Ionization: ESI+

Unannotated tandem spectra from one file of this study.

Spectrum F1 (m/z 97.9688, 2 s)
Dominant: [97.9688]

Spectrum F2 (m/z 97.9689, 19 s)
Dominant: [97.9688]

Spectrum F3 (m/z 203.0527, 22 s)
Dominant: [203.0528]
Minor: [203.1840]

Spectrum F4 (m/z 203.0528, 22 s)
Dominant: [203.0523]
Major: [203.1837]

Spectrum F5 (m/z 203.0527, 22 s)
Dominant: [203.0527]
Minor: [203.1836]

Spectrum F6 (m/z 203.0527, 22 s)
Dominant: [203.0524]

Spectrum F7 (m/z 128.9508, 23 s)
Dominant: [55.9347 128.9509]
Major: [115.0147]
Minor: [88.9685]

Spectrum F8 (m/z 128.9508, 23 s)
Dominant: [55.9347 128.9509]

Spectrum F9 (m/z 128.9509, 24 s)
Dominant: [55.9347 128.9509]
Major: [115.0146]
Minor: [88.9685]

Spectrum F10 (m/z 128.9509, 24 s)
Dominant: [55.9347 128.9508]

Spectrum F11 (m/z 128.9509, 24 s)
Dominant: [55.9347 128.9509]

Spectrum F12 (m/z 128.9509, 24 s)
Dominant: [55.9347 128.9508]

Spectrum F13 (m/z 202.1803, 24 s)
Dominant: [202.1803]
Major: [102.0914]

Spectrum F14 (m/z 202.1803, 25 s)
Dominant: [202.1803]

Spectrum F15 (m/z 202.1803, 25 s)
Dominant: [202.1802]
Minor: [102.0914]

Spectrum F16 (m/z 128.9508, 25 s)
Dominant: [128.9508]
Minor: [126.9555]

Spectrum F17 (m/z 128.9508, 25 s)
Dominant: [55.9346 128.9508]

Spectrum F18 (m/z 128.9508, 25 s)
Dominant: [55.9346 128.9507]

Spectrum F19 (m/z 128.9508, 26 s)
Dominant: [55.9346 128.9508]
Major: [115.0146]
Minor: [88.9685]

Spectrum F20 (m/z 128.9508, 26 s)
Dominant: [55.9347 128.9509]

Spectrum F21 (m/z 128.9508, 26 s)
Dominant: [55.9346 128.9507]

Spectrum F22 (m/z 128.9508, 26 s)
Dominant: [55.9347 128.9509]

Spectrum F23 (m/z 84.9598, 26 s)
Dominant: [71.9519 84.9597]
Major: [56.9650]

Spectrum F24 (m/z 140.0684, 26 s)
Dominant: [70.9419 74.0965 111.9684 116.9720 140.0684]
Major: [88.9524]

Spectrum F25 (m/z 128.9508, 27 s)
Dominant: [55.9346 128.9508]
Major: [115.0146]
Minor: [88.9685]

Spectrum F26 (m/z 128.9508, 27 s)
Dominant: [55.9347 128.9508]

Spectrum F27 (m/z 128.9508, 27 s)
Dominant: [55.9346 128.9508]

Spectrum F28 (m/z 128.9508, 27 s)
Dominant: [55.9346 128.9508]
Major: [115.0146]
Minor: [88.9684]

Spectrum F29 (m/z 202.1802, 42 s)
Dominant: [202.1803]
Major: [102.0914]

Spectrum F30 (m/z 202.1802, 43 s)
Dominant: [202.1802]
Major: [102.0914]

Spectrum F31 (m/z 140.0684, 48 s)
Dominant: [140.0683]
Major: [74.0964]

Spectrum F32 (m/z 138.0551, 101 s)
Dominant: [138.0551]

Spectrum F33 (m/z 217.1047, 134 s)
Dominant: [217.1047]

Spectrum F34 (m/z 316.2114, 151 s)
Dominant: [316.2114]

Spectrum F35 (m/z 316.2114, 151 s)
Dominant: [316.2116]
Major: [216.1231]

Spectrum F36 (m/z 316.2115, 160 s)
Dominant: [316.2115]

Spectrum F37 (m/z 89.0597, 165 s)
Dominant: [89.0598]

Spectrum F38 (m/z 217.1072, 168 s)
Dominant: [217.1071]

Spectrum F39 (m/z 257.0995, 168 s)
Dominant: [257.0996]

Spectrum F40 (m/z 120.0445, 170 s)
Dominant: [120.0445]

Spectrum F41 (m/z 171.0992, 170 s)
Dominant: [171.0992]

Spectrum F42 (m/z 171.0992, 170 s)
Dominant: [171.0992]
Major: [89.0709]
Minor: [72.0444]

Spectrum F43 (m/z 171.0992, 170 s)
Dominant: [171.0992]
Major: [89.0709]
Minor: [72.0444]

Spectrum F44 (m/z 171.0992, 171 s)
Dominant: [171.0994]
Major: [89.0710]
Minor: [72.0445]

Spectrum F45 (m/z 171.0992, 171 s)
Dominant: [171.0994]
Major: [72.0445 89.0710]

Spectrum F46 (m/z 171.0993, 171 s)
Dominant: [171.0994]
Major: [89.0710]
Minor: [72.0445]

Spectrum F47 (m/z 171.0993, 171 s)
Dominant: [171.0993]
Major: [89.0710]
Minor: [72.0444]

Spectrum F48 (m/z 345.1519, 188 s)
Dominant: [345.1517]

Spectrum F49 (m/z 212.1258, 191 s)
Dominant: [194.1153 212.1260]

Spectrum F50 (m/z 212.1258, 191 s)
Dominant: [194.1154 212.1259]

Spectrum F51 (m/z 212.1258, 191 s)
Dominant: [194.1153 212.1260]

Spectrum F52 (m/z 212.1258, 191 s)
Dominant: [194.1153 212.1259]

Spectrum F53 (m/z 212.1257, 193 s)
Dominant: [194.1152 212.1259]

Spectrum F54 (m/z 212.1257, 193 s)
Dominant: [194.1153 212.1259]

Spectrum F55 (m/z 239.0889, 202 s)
Dominant: [239.0889]

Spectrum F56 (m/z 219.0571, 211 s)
Dominant: [219.0572]
Minor: [159.0207]

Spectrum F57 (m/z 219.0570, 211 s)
Dominant: [219.0571]
Minor: [159.0207]

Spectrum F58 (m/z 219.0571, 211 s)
Dominant: [219.0572]

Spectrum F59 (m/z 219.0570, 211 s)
Dominant: [219.0570]
Minor: [159.0206]

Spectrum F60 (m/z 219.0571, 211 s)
Dominant: [219.0572]
Minor: [159.0208]

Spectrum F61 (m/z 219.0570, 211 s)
Dominant: [219.0570]
Minor: [159.0206]

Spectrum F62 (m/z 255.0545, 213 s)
Dominant: [233.0727 255.0546]

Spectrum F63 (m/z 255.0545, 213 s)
Dominant: [225.0441 255.0547]

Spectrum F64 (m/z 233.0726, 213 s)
Dominant: [233.0727]
Minor: [185.0515]

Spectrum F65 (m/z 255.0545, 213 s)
Dominant: [225.0441]
Major: [255.0547]

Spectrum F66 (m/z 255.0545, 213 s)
Dominant: [225.0441]
Major: [255.0548]

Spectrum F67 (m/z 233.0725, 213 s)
Dominant: [233.0727]
Minor: [125.0151 185.0516]

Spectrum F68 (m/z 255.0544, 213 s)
Dominant: [225.0440 255.0546]

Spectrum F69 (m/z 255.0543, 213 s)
Dominant: [225.0439 255.0544]

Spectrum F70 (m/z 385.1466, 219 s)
Dominant: [385.1467]

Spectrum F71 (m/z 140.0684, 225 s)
Dominant: [116.9719 140.0683]

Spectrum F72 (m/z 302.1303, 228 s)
Dominant: [257.0726]
Major: [302.1303]
Minor: [193.1013]
Trace: [115.0542 133.0648]

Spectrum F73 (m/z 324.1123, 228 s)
Dominant: [324.1124]
Minor: [302.1305]
Trace: [303.1339]

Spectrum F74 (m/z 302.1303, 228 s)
Dominant: [302.1303]

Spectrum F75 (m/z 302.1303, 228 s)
Dominant: [257.0727]
Major: [302.1305]
Minor: [193.1014]
Trace: [115.0543 133.0649]

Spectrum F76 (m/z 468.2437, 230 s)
Dominant: [468.2438]

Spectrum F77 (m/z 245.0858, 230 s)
Dominant: [181.0622]
Minor: [159.0673 163.0279]
Trace: [245.0857]

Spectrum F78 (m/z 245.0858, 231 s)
Dominant: [181.0623]
Minor: [159.0673 163.0279 245.0857]

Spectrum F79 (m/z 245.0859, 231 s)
Dominant: [181.0624]
Minor: [159.0675]
Trace: [163.0279 245.0861]

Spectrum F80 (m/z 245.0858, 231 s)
Dominant: [181.0622]
Minor: [159.0673 163.0278]
Trace: [245.0856]

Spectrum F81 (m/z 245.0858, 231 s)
Dominant: [181.0622]
Minor: [159.0673 163.0280]
Trace: [245.0858]

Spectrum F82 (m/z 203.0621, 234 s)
Dominant: [203.0622]
Minor: [143.0258]

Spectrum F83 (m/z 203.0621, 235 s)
Dominant: [203.0622]
Minor: [143.0257]

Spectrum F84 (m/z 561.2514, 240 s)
Dominant: [561.2516]

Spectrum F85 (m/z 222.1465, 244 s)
Dominant: [222.1465]

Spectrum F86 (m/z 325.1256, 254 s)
Dominant: [325.1257]

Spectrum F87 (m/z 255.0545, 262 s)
Dominant: [255.0547]
Minor: [255.1566]

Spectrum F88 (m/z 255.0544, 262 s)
Dominant: [255.0546]
Minor: [255.1565]

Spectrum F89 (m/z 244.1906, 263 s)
Dominant: [226.1801]
Major: [244.1906]

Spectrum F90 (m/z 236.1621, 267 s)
Dominant: [236.1622]
Minor: [230.9568]

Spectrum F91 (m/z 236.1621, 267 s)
Dominant: [236.1621]
Major: [230.9570]
